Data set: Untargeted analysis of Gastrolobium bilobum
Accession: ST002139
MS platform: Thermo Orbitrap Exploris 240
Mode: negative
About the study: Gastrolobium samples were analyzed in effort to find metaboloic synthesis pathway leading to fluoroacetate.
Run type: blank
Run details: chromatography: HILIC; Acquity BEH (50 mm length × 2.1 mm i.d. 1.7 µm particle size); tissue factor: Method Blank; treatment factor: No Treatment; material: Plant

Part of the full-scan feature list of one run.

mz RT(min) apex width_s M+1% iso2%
326.1877 0.02 3.8e4 3 - -
158.8469 0.02 2.9e4 1 - -
185.9475 0.02 4.6e4 1 - -
162.9781 0.03 3.5e4 2 - -
294.9823 0.03 2.9e4 1 - -
348.8592 0.03 3.7e4 3 - -
143.8653 0.03 3.3e4 8 - -
267.8480 0.03 2.9e4 1 - -
372.8081 0.03 3.3e4 2 - -
326.8304 0.03 3.2e4 2 - -
213.8841 0.03 2.9e4 2 - -
277.0670 0.03 2.8e4 4 - -
312.8363 0.04 3.0e4 1 - -
148.9702 0.04 3.4e4 7 - -
225.8976 0.04 2.8e4 1 - -
417.8545 0.04 3.4e4 3 - -
143.9522 0.04 2.9e4 1 - -
267.8481 0.04 2.8e4 6 - -
148.9188 0.05 2.9e4 5 - -
50.5201 0.05 5.5e4 2 - -
227.0595 0.05 5.3e4 2 - -
362.7797 0.05 3.4e4 3 - -
251.0203 0.05 3.1e4 5 - -
352.8812 0.05 2.8e4 4 - -
255.9270 0.05 4.4e4 8 - -
203.0745 0.05 1.4e5 2 - -
316.8745 0.05 3.0e4 7 - -
235.9536 0.05 2.9e4 3 - -
153.8686 0.06 4.6e4 8 - -
198.8508 0.06 3.7e4 4 - -
185.9112 0.06 3.0e4 5 - -
388.8408 0.06 2.7e4 2 - -
291.8798 0.07 3.0e4 4 - -
219.8455 0.07 3.3e4 7 - -
153.9000 0.07 3.1e4 3 - -
316.7392 0.08 3.4e4 3 - -
210.8674 0.08 3.1e4 4 - -
394.8910 0.08 2.8e4 2 - -
138.9069 0.08 3.0e4 4 - -
216.0878 0.08 2.9e4 1 - -
168.8872 0.09 2.7e4 4 - -
353.8489 0.09 2.9e4 6 - -
224.8035 0.10 3.1e4 7 - -
408.8810 0.10 2.8e4 3 - -
249.9224 0.10 3.0e4 8 - -
82.0286 0.10 3.1e4 3 - -
376.8124 0.11 4.4e4 3 - -
236.8305 0.11 4.6e4 9 - -
192.8406 0.11 3.2e4 8 - -
307.8558 0.11 3.6e4 4 - -
316.7392 0.12 4.2e4 1 - -
96.0203 0.12 2.8e4 6 - -
291.2002 0.12 2.8e4 1 - -
188.9496 0.12 2.8e4 2 - -
372.8081 0.13 2.9e4 5 - -
202.0665 0.13 2.8e4 2 - -
91.0102 0.14 7.7e4 5 - -
412.1925 0.14 4.7e4 1 - -
190.8884 0.14 3.4e4 2 - -
197.8079 0.14 1.5e5 1 - -
195.8109 0.14 9.6e4 1 - -
199.8050 0.14 5.4e4 1 - -
101.9809 0.14 3.9e4 5 - -
218.8764 0.14 3.7e4 5 - -
191.9285 0.14 3.2e4 2 - -
170.8333 0.14 3.0e4 6 - -
126.8810 0.14 2.9e4 1 - -
226.9784 0.14 9.2e4 1 - -
136.9099 0.14 7.8e4 1 - -
340.8364 0.14 5.5e4 1 - -
410.8648 0.14 3.5e4 1 - -
388.8413 0.14 3.4e4 1 - -
417.8546 0.14 3.4e4 4 - -
260.9162 0.14 3.3e4 4 - -
321.9038 0.14 3.3e4 5 - -
326.8299 0.14 3.1e4 2 - -
364.8726 0.14 3.0e4 1 - -
213.9371 0.14 2.8e4 2 - -
248.9602 0.14 1.4e5 1 - -
207.8367 0.14 1.2e5 1 - -
264.9345 0.14 6.0e4 1 - -
275.8796 0.14 6.0e4 1 - -
91.0240 0.14 4.8e4 1 - -
394.8910 0.14 4.5e4 1 - -
387.8421 0.14 4.3e4 1 - -
179.9028 0.14 4.3e4 1 - -
148.9188 0.14 3.6e4 4 - -
161.0456 0.14 3.3e4 2 - -
333.8958 0.14 3.1e4 1 - -
217.1193 0.14 2.9e4 2 - -
180.9730 0.15 1.8e5 1 - -
205.8396 0.15 1.3e5 1 - -
174.9261 0.15 1.1e5 2 17 -
102.9488 0.15 9.2e4 6 - -
385.8734 0.15 7.8e4 1 - -
171.9318 0.15 5.9e4 1 - -
201.9575 0.15 4.7e4 1 - -
383.8804 0.15 4.1e4 1 - -
130.9365 0.15 4.1e4 2 - -
98.9490 0.15 3.9e4 1 - -
